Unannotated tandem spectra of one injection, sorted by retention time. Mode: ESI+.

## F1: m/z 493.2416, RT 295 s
187.1440 / 15; 202.1403 / 19; 206.0909 / 14; 265.1586 / 13; 368.1906 / 14; 419.2419 / 15; 431.1622 / 15; 491.2624 / 16; 491.3064 / 16; 493.2416 / 100

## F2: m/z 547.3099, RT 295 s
149.9899 / 50; 245.1367 / 61; 296.8989 / 48; 341.1949 / 86; 373.2147 / 64; 402.2148 / 50; 490.3694 / 52; 511.2838 / 57; 529.2998 / 100; 530.2988 / 52

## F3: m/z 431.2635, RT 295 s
95.0459 / 47; 123.1190 / 69; 133.0651 / 100; 235.1146 / 60; 245.1443 / 56; 335.2203 / 50; 355.2043 / 48; 370.2266 / 50; 377.1862 / 49; 414.2477 / 53

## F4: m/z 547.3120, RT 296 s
133.9716 / 59; 227.1303 / 73; 359.2047 / 58; 361.1989 / 66; 369.2254 / 56; 387.2042 / 76; 387.2468 / 60; 415.2234 / 85; 529.3054 / 100; 545.3442 / 68

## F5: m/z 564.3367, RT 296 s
143.1100 / 73; 147.1163 / 71; 177.0583 / 73; 221.1393 / 72; 223.0205 / 71; 397.2210 / 97; 495.2816 / 73; 529.2903 / 95; 561.3360 / 100; 561.7215 / 71

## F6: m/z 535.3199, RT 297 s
181.0511 / 55; 226.0948 / 52; 255.1392 / 72; 293.1499 / 73; 323.1882 / 52; 333.1672 / 70; 515.3002 / 59; 532.3572 / 80; 533.2978 / 92; 535.3234 / 100

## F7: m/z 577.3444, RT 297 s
93.0563 / 79; 105.0691 / 84; 111.0825 / 73; 215.1322 / 92; 381.2164 / 72; 435.2214 / 100; 495.0516 / 70; 524.3469 / 81; 532.2013 / 79; 559.2929 / 72

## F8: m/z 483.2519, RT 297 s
97.1016 / 67; 123.0419 / 62; 161.1284 / 79; 166.1291 / 77; 233.0708 / 86; 276.8875 / 69; 314.2378 / 64; 371.1071 / 70; 469.3419 / 68; 481.3126 / 100

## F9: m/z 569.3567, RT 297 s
127.1059 / 39; 163.0468 / 37; 192.0741 / 42; 239.1894 / 39; 251.1285 / 39; 255.0884 / 36; 536.9954 / 39; 550.4379 / 38; 567.2991 / 45; 567.3304 / 100

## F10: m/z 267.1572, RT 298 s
95.0963 / 37; 111.0804 / 36; 174.0581 / 36; 203.1789 / 50; 211.0780 / 57; 212.1451 / 39; 249.1509 / 53; 249.1886 / 36; 258.1422 / 55; 267.1560 / 100

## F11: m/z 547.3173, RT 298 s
85.0631 / 80; 257.1977 / 79; 371.2510 / 95; 396.2903 / 81; 497.2255 / 80; 509.3051 / 94; 513.3389 / 95; 527.9993 / 81; 544.3448 / 83; 545.3436 / 100

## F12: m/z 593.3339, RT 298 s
86.0960 / 69; 151.0411 / 59; 171.0992 / 55; 195.0944 / 55; 227.1259 / 65; 245.1391 / 100; 355.1556 / 60; 520.5707 / 69; 591.2676 / 61; 591.3032 / 69

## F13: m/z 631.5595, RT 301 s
157.0836 / 18; 173.9689 / 22; 197.1964 / 17; 280.2626 / 44; 298.2708 / 40; 316.2855 / 100; 381.2161 / 18; 432.8646 / 20; 455.1436 / 23; 629.3275 / 27

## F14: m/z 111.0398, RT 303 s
77.9988 / 33; 82.0226 / 47; 87.0042 / 90; 88.0232 / 100; 93.0601 / 32; 96.0096 / 43; 99.0142 / 30; 100.0305 / 94; 109.0366 / 41

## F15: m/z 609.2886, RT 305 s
191.1523 / 47; 215.0768 / 54; 259.0631 / 46; 385.1507 / 48; 398.2044 / 45; 418.2462 / 44; 481.2910 / 49; 595.3276 / 47; 607.3224 / 55; 609.2957 / 100

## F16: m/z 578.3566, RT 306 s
143.1100 / 56; 189.1131 / 54; 213.1101 / 77; 227.1286 / 66; 231.1222 / 76; 355.2108 / 58; 373.2210 / 75; 543.3143 / 100; 561.3257 / 66; 578.3543 / 54

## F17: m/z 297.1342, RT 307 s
95.0885 / 29; 121.1002 / 26; 133.0653 / 100; 133.0871 / 32; 134.0681 / 49; 175.1088 / 25; 239.1186 / 28; 263.1554 / 28; 295.1898 / 37; 297.1339 / 43

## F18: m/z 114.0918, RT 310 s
109.0615 / 16; 114.0909 / 100

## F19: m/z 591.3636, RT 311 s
137.0645 / 53; 160.1105 / 53; 169.1071 / 55; 210.1432 / 55; 296.8236 / 50; 304.2803 / 100; 401.2247 / 53; 491.0741 / 61; 518.3914 / 51; 573.3494 / 50

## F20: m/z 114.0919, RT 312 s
111.9958 / 12; 114.0917 / 100

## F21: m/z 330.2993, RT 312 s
149.0596 / 100; 149.1414 / 62; 171.1044 / 60; 250.1969 / 68; 258.9509 / 59; 264.2635 / 57; 273.1292 / 60; 277.2183 / 58; 294.2788 / 73; 330.3029 / 75

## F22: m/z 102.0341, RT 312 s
76.0673 / 53; 79.0152 / 45; 88.0230 / 100; 97.0274 / 61

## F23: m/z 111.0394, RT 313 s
90.5263 / 100; 97.0272 / 67; 99.5277 / 52; 100.5281 / 54

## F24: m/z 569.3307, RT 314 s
140.0703 / 100; 153.1274 / 55; 171.0992 / 70; 173.1362 / 62; 245.1537 / 56; 351.1285 / 60; 519.3489 / 75; 551.2543 / 56; 567.3064 / 87; 567.3201 / 61

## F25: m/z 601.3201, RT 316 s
171.1020 / 83; 189.1116 / 51; 227.1283 / 66; 243.1225 / 43; 309.2258 / 66; 413.2172 / 100; 413.4135 / 52; 415.2304 / 74; 583.3124 / 89; 601.3183 / 55

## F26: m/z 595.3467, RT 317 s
227.1304 / 56; 247.0844 / 68; 282.0821 / 78; 299.1424 / 74; 330.3214 / 56; 371.1188 / 70; 409.2144 / 60; 528.1094 / 57; 569.5085 / 100; 593.3223 / 89

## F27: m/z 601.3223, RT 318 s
135.0644 / 44; 147.1090 / 45; 394.4641 / 44; 416.3083 / 43; 432.2528 / 44; 438.2166 / 46; 468.2356 / 43; 501.8330 / 48; 567.3231 / 53; 598.3314 / 100

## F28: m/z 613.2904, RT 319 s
145.1026 / 58; 209.1215 / 55; 235.0476 / 55; 425.1799 / 61; 448.0845 / 55; 455.6826 / 59; 561.3775 / 92; 611.2953 / 75; 611.3542 / 100; 613.2832 / 79

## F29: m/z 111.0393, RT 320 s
81.5211 / 48; 98.5113 / 52; 99.0092 / 37; 99.5312 / 100; 99.6432 / 7; 100.0464 / 20; 108.5345 / 46

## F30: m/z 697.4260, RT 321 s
155.1043 / 24; 201.1637 / 24; 265.1199 / 21; 305.1318 / 21; 359.1645 / 22; 509.3199 / 23; 624.2843 / 21; 660.3906 / 23; 695.3741 / 32; 697.4266 / 100

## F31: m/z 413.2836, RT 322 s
91.0508 / 10; 93.0689 / 9; 104.9509 / 10; 119.0855 / 100; 129.0588 / 9; 135.0827 / 26; 147.0625 / 13; 281.1373 / 14; 307.2529 / 11; 403.1864 / 10

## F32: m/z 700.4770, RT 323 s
172.1123 / 9; 250.2557 / 12; 268.2613 / 100; 269.2646 / 27; 272.1445 / 11; 286.2746 / 53; 287.2788 / 17; 288.2517 / 15; 288.2569 / 10; 698.3640 / 11

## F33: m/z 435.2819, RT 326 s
106.0720 / 42; 121.0394 / 61; 139.0511 / 42; 139.0745 / 36; 167.0694 / 35; 222.1011 / 34; 229.9311 / 42; 289.1844 / 35; 431.2574 / 39; 435.2787 / 100

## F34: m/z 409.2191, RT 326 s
148.8818 / 37; 185.1398 / 30; 250.0870 / 31; 250.8610 / 27; 279.1515 / 27; 323.2632 / 26; 325.1891 / 26; 399.7171 / 31; 407.2372 / 47; 409.2182 / 100

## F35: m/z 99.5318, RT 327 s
90.5252 / 100; 97.0351 / 56; 99.5330 / 71

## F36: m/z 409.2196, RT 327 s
177.0557 / 23; 195.1251 / 21; 277.0961 / 22; 279.1449 / 29; 289.0797 / 25; 323.2562 / 24; 355.2908 / 22; 393.1941 / 33; 393.2217 / 21; 409.2209 / 100

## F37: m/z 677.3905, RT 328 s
188.1163 / 62; 227.1291 / 100; 335.2151 / 61; 337.0983 / 67; 340.2811 / 94; 354.2573 / 66; 379.2589 / 64; 613.3900 / 68; 660.3549 / 80; 674.4999 / 76

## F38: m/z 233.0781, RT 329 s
91.9512 / 24; 191.0699 / 20; 212.0642 / 27; 215.1060 / 19; 216.0517 / 23; 217.1049 / 15; 217.1460 / 26; 222.1190 / 21; 233.0791 / 100

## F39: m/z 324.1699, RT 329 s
107.0498 / 100; 147.0842 / 89; 169.1779 / 50; 177.0690 / 49; 185.0916 / 48; 190.0956 / 59; 207.0912 / 53; 218.0815 / 55; 263.1169 / 53; 281.1126 / 48

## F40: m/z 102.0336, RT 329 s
84.9617 / 25; 88.0266 / 47; 97.0273 / 100; 100.0305 / 26

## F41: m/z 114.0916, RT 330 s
95.9786 / 9; 114.0912 / 100

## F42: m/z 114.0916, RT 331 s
77.5991 / 12; 114.0926 / 100

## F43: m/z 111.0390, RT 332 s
87.0045 / 90; 88.0270 / 96; 96.0117 / 64; 97.0292 / 86; 99.0151 / 100; 102.0287 / 72; 108.0177 / 73

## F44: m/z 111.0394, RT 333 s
90.5233 / 42; 96.5071 / 45; 97.0312 / 35; 98.5123 / 54; 99.5301 / 100

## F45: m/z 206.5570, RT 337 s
105.0326 / 100; 106.0371 / 28; 160.9907 / 52; 165.9892 / 29; 179.0026 / 97; 189.0881 / 37; 195.0502 / 53; 195.1554 / 28; 196.0479 / 31; 204.0549 / 39

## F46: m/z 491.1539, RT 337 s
149.0598 / 16; 151.0655 / 11; 160.9864 / 16; 209.1904 / 10; 233.0281 / 10; 334.0945 / 100; 335.0960 / 27; 465.2992 / 10; 473.2646 / 11; 476.1045 / 9

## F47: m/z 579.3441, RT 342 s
137.0587 / 40; 159.0733 / 39; 165.1248 / 43; 233.1557 / 39; 246.1415 / 38; 262.1857 / 39; 269.2108 / 41; 279.1481 / 48; 354.2647 / 39; 579.3441 / 100

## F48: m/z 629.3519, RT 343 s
133.0595 / 82; 141.0790 / 85; 161.1207 / 85; 183.1165 / 81; 227.1061 / 100; 259.0789 / 82; 363.2029 / 88; 441.2334 / 91; 536.3778 / 84; 573.2714 / 84

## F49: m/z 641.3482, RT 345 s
97.1036 / 33; 163.1122 / 28; 189.1264 / 26; 227.1283 / 100; 247.1334 / 29; 325.2032 / 28; 397.2230 / 50; 453.2470 / 53; 469.2986 / 27; 623.3358 / 53

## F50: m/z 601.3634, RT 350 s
125.0967 / 76; 139.0745 / 70; 206.1223 / 91; 213.1113 / 100; 258.2828 / 73; 285.1720 / 74; 392.1971 / 69; 419.2257 / 73; 462.2496 / 71; 583.3343 / 83

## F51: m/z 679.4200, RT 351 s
137.1423 / 60; 197.1321 / 52; 201.1239 / 52; 235.1398 / 58; 327.2353 / 52; 347.0092 / 53; 642.3735 / 59; 662.2865 / 59; 677.3742 / 67; 679.4177 / 100

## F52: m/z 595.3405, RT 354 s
165.0864 / 93; 179.1062 / 100; 275.1304 / 66; 313.2701 / 67; 323.2131 / 71; 328.8017 / 69; 335.0201 / 75; 371.2448 / 65; 415.2245 / 90; 566.3622 / 66

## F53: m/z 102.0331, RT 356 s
79.0170 / 51; 84.0825 / 52; 88.0226 / 86; 97.0311 / 100

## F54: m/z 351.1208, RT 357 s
97.1134 / 27; 203.0402 / 22; 211.1359 / 26; 234.1860 / 18; 243.2092 / 20; 263.9269 / 18; 266.1308 / 28; 316.1614 / 22; 328.6505 / 24; 351.1195 / 100

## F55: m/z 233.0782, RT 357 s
99.0784 / 50; 167.9596 / 47; 182.9257 / 40; 183.7790 / 59; 186.7745 / 9; 186.8071 / 14; 199.0938 / 34; 216.0926 / 34; 233.0804 / 100

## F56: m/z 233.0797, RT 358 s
151.0826 / 30; 179.0983 / 27; 181.0510 / 19; 204.0867 / 23; 215.0826 / 18; 233.0813 / 100

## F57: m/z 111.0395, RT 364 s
87.0041 / 13; 87.0616 / 54; 88.0251 / 50; 97.0370 / 67; 99.0124 / 100; 108.0157 / 52

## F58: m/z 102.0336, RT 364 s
79.0201 / 21; 88.0231 / 100; 97.0299 / 47; 100.0305 / 23

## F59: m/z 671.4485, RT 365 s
121.1003 / 32; 155.1414 / 33; 167.1157 / 35; 325.2408 / 33; 394.6896 / 44; 427.3323 / 34; 449.3102 / 40; 483.2381 / 44; 669.3633 / 60; 671.4452 / 100

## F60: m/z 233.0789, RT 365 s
121.9902 / 100; 150.9362 / 51; 151.0827 / 95; 182.7887 / 49; 195.9118 / 51; 206.8738 / 83; 207.0512 / 49; 209.0814 / 61; 217.0727 / 69; 217.1079 / 60

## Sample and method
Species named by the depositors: Homo sapiens
Acquired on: maXis
Preparation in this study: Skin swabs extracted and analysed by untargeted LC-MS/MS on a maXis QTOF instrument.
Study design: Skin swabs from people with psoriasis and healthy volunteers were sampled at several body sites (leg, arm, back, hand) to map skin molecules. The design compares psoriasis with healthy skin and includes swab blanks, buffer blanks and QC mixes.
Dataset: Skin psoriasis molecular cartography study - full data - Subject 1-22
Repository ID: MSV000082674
